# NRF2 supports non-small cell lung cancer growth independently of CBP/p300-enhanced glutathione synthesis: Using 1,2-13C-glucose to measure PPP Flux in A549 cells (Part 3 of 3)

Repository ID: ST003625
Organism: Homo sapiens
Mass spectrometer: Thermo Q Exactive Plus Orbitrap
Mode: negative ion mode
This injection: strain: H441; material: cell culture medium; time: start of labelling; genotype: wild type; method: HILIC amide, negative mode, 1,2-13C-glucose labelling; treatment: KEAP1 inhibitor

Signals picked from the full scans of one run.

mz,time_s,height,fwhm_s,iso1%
171.065,189,4.5e5,2,6
216.030,189,1.0e5,5,-
161.913,189,1.5e5,19,-
200.986,189,9.2e4,2,-
127.025,190,1.0e5,4,-
127.075,190,8.8e4,3,-
233.978,190,7.2e4,3,-
96.968,190,1.2e5,5,-
269.212,190,8.2e4,7,-
432.084,190,7.3e4,10,-
187.097,190,1.5e5,8,-
60.019,190,2.3e5,2,-
311.296,190,1.1e5,4,-
137.985,190,1.0e5,9,-
117.927,191,1.4e6,2,-
248.846,191,2.2e5,14,-
61.019,191,1.6e5,2,-
103.002,191,1.0e5,6,-
116.887,191,1.0e5,13,-
130.991,191,4.8e5,21,-
212.090,191,2.2e5,4,-
112.954,191,4.5e5,52,-
211.931,191,7.5e4,9,-
225.186,192,8.9e4,8,-
173.045,192,1.6e5,3,-
200.056,192,1.2e5,2,-
148.905,192,1.1e5,21,-
95.951,192,5.0e5,52,-
125.899,192,1.8e5,4,-
288.909,192,1.4e5,31,-
325.184,192,1.1e5,11,-
401.078,192,8.6e4,17,-
87.019,192,1.1e5,10,-
95.979,192,7.1e4,9,-
135.970,193,6.0e5,66,-
130.956,193,1.4e5,30,-
346.260,193,7.1e4,17,-
279.000,193,8.1e4,6,-
118.926,193,3.7e5,39,-
199.037,193,8.9e4,1,-
116.971,193,8.1e4,5,-
99.924,194,1.6e5,2,-
141.010,194,7.0e4,2,-
128.034,194,4.1e5,1,-
185.154,194,2.7e5,122,-
193.014,194,7.8e4,4,-
91.029,194,5.0e5,1,-
117.927,195,1.5e6,3,-
368.871,195,7.4e4,12,-
404.078,195,1.7e5,2,-
99.924,195,1.6e5,1,-
201.534,195,1.4e5,3,-
302.000,195,8.5e4,2,-
117.927,196,1.4e6,1,-
128.034,196,1.3e6,2,5
99.924,196,1.4e5,3,-
91.029,196,5.2e5,2,-
192.883,196,1.4e5,10,-
85.028,196,1.4e5,39,-
143.034,196,1.1e5,6,-
217.029,197,5.8e5,6,9
161.045,197,1.5e5,8,-
269.088,197,7.3e4,4,-
202.987,197,1.3e6,52,-
179.055,197,5.1e5,7,-
113.023,197,2.0e5,7,-
217.011,197,2.0e5,3,-
141.010,197,7.8e4,3,-
292.891,198,1.3e5,14,-
360.977,198,9.5e4,16,-
222.968,198,8.2e4,7,-
121.040,198,3.7e5,2,11
250.981,198,1.8e5,11,-
310.902,198,1.7e5,19,-
288.076,198,1.4e5,5,-
126.055,198,8.1e4,2,-
125.899,198,2.2e5,8,-
190.883,198,1.5e5,13,-
216.036,198,1.4e5,6,-
141.022,198,8.5e4,8,-
131.034,199,6.0e5,3,-
171.065,199,4.0e5,6,8
199.987,199,8.4e4,13,-
217.011,200,1.8e5,3,-
121.040,200,3.3e5,2,-
69.008,200,1.9e5,34,-
256.961,200,1.5e5,33,-
196.902,200,1.8e5,33,-
141.019,201,2.3e5,2,-
198.990,201,7.0e4,6,-
121.040,201,4.6e5,1,-
237.950,201,2.0e5,19,-
99.924,201,1.7e5,3,-
169.992,201,1.4e5,6,-
127.075,201,1.0e5,5,-
313.931,201,1.1e6,32,-
392.908,201,7.2e4,16,-
160.060,201,7.1e4,3,-
196.909,201,7.0e4,21,-
117.927,202,1.4e6,5,-
137.034,202,2.4e5,15,-
61.972,202,1.5e5,2,-
251.074,202,7.0e4,20,-
123.901,202,5.7e5,26,-
192.911,202,2.5e5,32,-
125.899,202,2.0e5,2,-
244.094,202,7.8e4,4,-
249.100,203,2.0e5,11,-
187.009,203,1.3e5,33,-
449.063,203,8.0e4,10,-
89.023,203,1.5e6,2,-
272.883,203,8.9e5,32,-
155.946,203,6.9e4,16,-
91.029,203,4.4e5,4,-
125.899,203,1.9e5,5,-
224.027,203,1.2e5,9,-
170.990,203,1.0e5,3,-
148.043,204,1.2e5,2,-
121.040,204,6.7e5,3,8
217.011,204,2.0e5,4,-
141.010,204,1.1e5,2,-
181.047,204,7.8e4,2,-
216.531,204,7.7e4,4,-
350.860,204,1.5e5,29,36
203.990,204,8.8e4,12,-
267.233,204,7.1e4,7,-
117.927,204,1.4e6,3,-
187.097,204,5.0e5,3,-
117.018,204,3.6e5,8,-
148.043,205,2.6e5,5,-
116.933,205,2.6e5,1,-
312.023,205,1.3e5,9,-
116.034,205,1.1e5,12,-
121.040,205,6.8e5,5,-
91.029,205,5.9e5,3,-
433.068,205,3.0e5,8,29
273.883,205,2.1e5,17,-
154.946,205,5.6e5,31,-
125.899,206,2.3e5,7,-
116.971,206,1.1e5,2,-
297.280,206,1.1e5,25,-
134.864,206,1.0e5,18,-
311.020,206,5.6e5,10,-
408.067,206,9.6e4,7,49
217.013,206,8.3e4,2,-
314.930,206,2.9e5,32,-
116.933,206,2.8e5,5,-
216.898,206,8.8e4,7,-
234.921,206,7.3e4,9,-
124.983,207,1.1e5,11,-
248.845,207,2.0e5,8,-
391.908,207,1.7e5,16,-
295.920,207,1.0e5,20,-
60.001,207,1.6e5,9,-
219.007,207,2.2e5,41,-
95.980,207,9.0e4,15,-
236.953,208,7.9e5,32,-
124.006,208,5.0e5,2,-
141.010,208,1.6e5,4,-
148.969,208,1.0e5,4,-
119.024,208,7.2e4,10,-
201.025,208,1.3e6,66,-
114.935,208,6.0e5,16,-
220.995,208,3.5e5,68,-
216.030,208,2.5e5,10,-
347.044,208,2.2e5,9,-
355.978,208,1.4e5,12,-
432.084,208,1.4e5,11,-
315.928,208,1.4e5,18,-
279.000,208,7.5e4,11,-
89.023,208,1.3e6,2,-
368.871,208,7.2e4,6,-
60.019,208,3.0e5,5,-
217.012,209,1.6e5,3,-
216.994,209,8.6e4,16,-
140.961,209,1.5e5,7,-
116.923,209,8.1e4,3,-
61.971,209,2.7e5,7,-
359.015,209,8.4e4,24,-
180.087,209,7.6e4,29,-
61.001,209,7.0e4,9,-
374.992,210,3.4e5,37,-
62.003,210,2.8e5,3,-
257.079,210,9.4e4,6,-
330.114,210,7.6e4,4,-
117.927,210,1.1e6,3,-
126.904,210,1.3e5,46,-
91.030,211,1.1e6,3,-
218.042,211,5.5e5,6,-
183.102,211,7.4e4,14,-
123.901,211,6.9e5,27,-
298.142,211,1.4e5,5,-
249.101,211,1.4e5,1,-
128.009,211,8.5e4,8,-
141.029,211,7.9e4,2,-
185.081,211,7.5e4,23,-
181.070,212,4.1e5,5,-
63.991,212,1.8e5,8,-
395.049,212,1.2e5,6,-
117.048,212,1.0e5,2,-
217.106,212,9.8e4,14,-
246.062,212,3.0e5,6,-
159.938,212,2.6e5,66,-
219.044,212,1.2e5,6,-
141.070,212,2.3e5,6,-
185.045,212,8.5e4,9,-
116.070,212,1.3e6,4,6
131.034,213,3.4e5,7,-
105.018,213,1.4e5,5,-
456.995,213,1.2e5,17,-
221.040,213,8.6e4,5,-
284.990,213,1.8e5,25,-
202.025,213,1.6e5,36,-
263.985,213,9.3e4,2,-
222.134,213,8.5e4,2,-
125.899,213,2.9e5,5,-
112.998,213,1.2e5,2,-
366.993,213,1.0e5,2,-
300.996,213,9.1e4,5,-
282.986,213,7.0e4,2,-
161.045,213,1.9e5,5,-
95.979,213,1.2e5,3,-
147.945,214,2.5e5,32,-
86.032,214,2.2e5,6,-
151.051,214,2.2e5,4,-
132.037,214,2.2e5,4,-
114.027,214,2.2e5,4,-
150.048,214,2.1e5,5,-
271.094,214,1.3e5,6,-
243.055,214,1.1e5,6,-
149.045,214,9.8e4,5,-
92.042,214,9.7e4,6,-
195.041,214,7.8e4,5,-
141.029,214,7.4e4,3,-
296.126,214,7.1e4,2,-
145.041,214,1.3e6,5,6
101.023,214,1.2e6,6,11
73.019,214,9.9e5,5,-
71.013,214,9.7e5,6,-
215.032,214,7.5e5,6,10
114.055,214,7.3e5,4,-
103.030,214,6.5e5,4,-
224.068,214,3.8e5,5,-
87.007,214,3.3e5,8,-
227.068,214,3.2e5,6,-
143.070,214,3.1e5,90,-
113.023,214,2.6e5,6,-
371.118,214,2.0e5,2,-
127.030,214,1.7e5,5,-
143.034,214,1.7e5,8,-
72.016,214,1.3e5,4,-
283.076,214,1.1e5,2,-
323.087,214,8.6e4,6,-
199.097,214,7.5e4,4,-
428.045,214,7.2e4,2,-
95.975,214,7.1e4,3,-
117.927,214,1.1e6,3,-
117.018,214,8.7e5,9,-
179.055,214,8.2e5,5,12
280.988,214,4.7e5,6,-
133.041,214,3.7e5,6,-
97.019,214,2.2e5,5,-
185.093,214,2.0e5,3,-
240.100,214,1.7e5,3,-
184.009,214,1.6e5,22,-
87.035,214,1.6e5,4,-
239.077,214,1.4e5,6,-
62.984,214,1.3e5,9,-
255.063,214,1.1e5,4,-
167.082,214,1.1e5,6,-
325.311,214,1.1e5,5,-
105.048,214,7.5e4,4,-
127.947,214,7.0e4,19,-
242.051,215,8.3e5,7,-
124.065,215,2.6e5,6,-
249.095,215,1.2e6,7,11
222.076,215,1.0e6,7,10
117.048,215,1.7e5,4,-
223.073,215,1.6e5,6,-
93.048,215,1.3e5,4,-
301.105,215,7.2e4,5,-
186.099,215,8.7e5,6,10
246.121,215,2.3e5,6,-
141.010,215,2.1e5,8,-
248.089,215,1.5e5,6,-
124.990,215,1.2e5,8,-
169.874,215,1.2e5,21,-
112.039,215,1.1e5,19,-
167.877,215,5.1e5,82,-
140.962,215,2.3e5,3,-
248.848,215,1.8e5,4,-
309.280,215,7.3e4,13,-
221.070,216,9.4e4,7,-
347.545,216,7.9e4,12,-
125.899,216,2.5e5,5,-
202.036,216,1.2e5,4,-
122.023,216,7.1e4,9,-
155.070,217,9.0e4,6,-
157.544,217,8.4e4,4,-
141.070,217,2.4e5,5,-
179.539,217,1.3e5,3,-
300.009,217,1.1e5,20,-
213.149,217,1.4e5,20,-
237.951,217,1.2e5,7,-
131.070,218,9.8e4,10,-
61.032,218,7.0e4,6,-
201.534,218,3.6e5,6,-
404.078,218,3.1e5,4,-
141.011,218,2.4e5,2,-
141.010,218,2.3e5,7,-
292.946,218,2.3e5,16,-
148.969,218,1.5e5,13,-
128.003,218,1.3e5,17,-
288.909,218,9.2e4,13,-
255.196,218,8.9e4,16,-
218.963,218,7.2e4,15,-
124.000,218,6.9e5,36,-
342.062,218,5.4e5,6,22
249.099,218,1.6e5,9,-
122.023,218,9.5e4,2,-
290.894,218,7.6e4,8,-
117.927,218,1.5e6,3,-
173.081,218,2.4e5,5,-
233.924,218,1.0e5,18,-
315.928,218,1.0e5,11,-
193.921,218,7.0e4,16,-
171.065,219,5.7e5,3,11
125.899,219,2.4e5,5,-
153.000,219,9.3e4,3,-
137.026,219,7.6e4,9,-
216.992,219,1.2e5,28,-
405.081,219,7.4e4,6,-
169.086,219,7.0e4,14,-
203.022,219,2.2e5,39,-
310.902,219,1.6e5,11,-
294.982,219,7.5e4,26,-
115.039,219,6.3e5,73,-
171.873,219,1.8e5,68,-
327.057,219,1.5e5,16,-
122.023,219,1.3e5,2,-
233.978,220,1.3e5,7,-
124.983,220,1.0e5,11,-
234.921,220,7.9e4,11,-
216.531,220,7.7e4,2,-
142.019,220,1.5e6,20,-
146.907,220,2.3e5,7,-
286.912,220,1.8e5,16,-
291.007,220,8.7e4,5,-
141.023,220,1.1e5,23,-
292.891,220,1.1e5,14,-
170.045,220,9.0e4,5,-
283.228,220,8.6e4,9,-
218.006,221,1.1e6,67,-
248.846,221,1.8e5,8,-
157.050,221,1.4e5,17,-
136.990,221,3.1e5,53,-
223.019,221,6.4e5,23,-
391.908,221,1.3e5,6,-
234.975,221,1.1e5,5,-
434.052,221,7.7e4,6,-
141.011,222,2.4e5,5,-
125.899,222,2.3e5,4,-
141.069,222,1.9e5,2,-
284.056,222,1.7e5,6,-
446.099,222,1.2e5,3,-
122.023,222,9.0e4,2,-
116.933,222,2.8e5,8,-
346.551,222,8.8e4,12,-
121.028,222,7.6e5,51,-
283.029,222,1.3e5,8,-
248.956,222,9.8e4,16,-
216.900,222,8.6e4,19,-
301.035,222,8.4e4,13,-
92.024,222,7.7e4,14,-
66.009,222,7.7e4,16,-
117.018,222,9.8e5,3,-
140.962,222,2.5e5,7,-
141.020,222,2.4e5,16,-
174.992,222,2.0e5,66,-
149.944,222,1.4e5,5,-
415.577,222,8.7e4,2,-
355.065,223,1.6e5,8,48
209.004,223,9.0e4,15,-
147.962,223,7.6e4,15,-
363.057,223,2.0e5,4,49
130.956,223,1.2e5,7,-
448.079,223,1.2e5,3,-
102.055,223,8.9e4,8,-
202.072,223,7.7e4,2,-
117.018,223,1.0e6,1,-
217.011,223,1.7e5,4,-
127.896,223,1.2e5,16,-
415.075,224,1.6e5,5,-
122.023,224,7.9e4,3,-
125.034,224,7.8e4,36,-
201.076,224,7.4e4,10,-
143.990,224,2.2e5,16,-
99.924,224,2.0e5,8,-
137.026,224,8.5e4,2,-
116.933,224,3.3e5,4,-
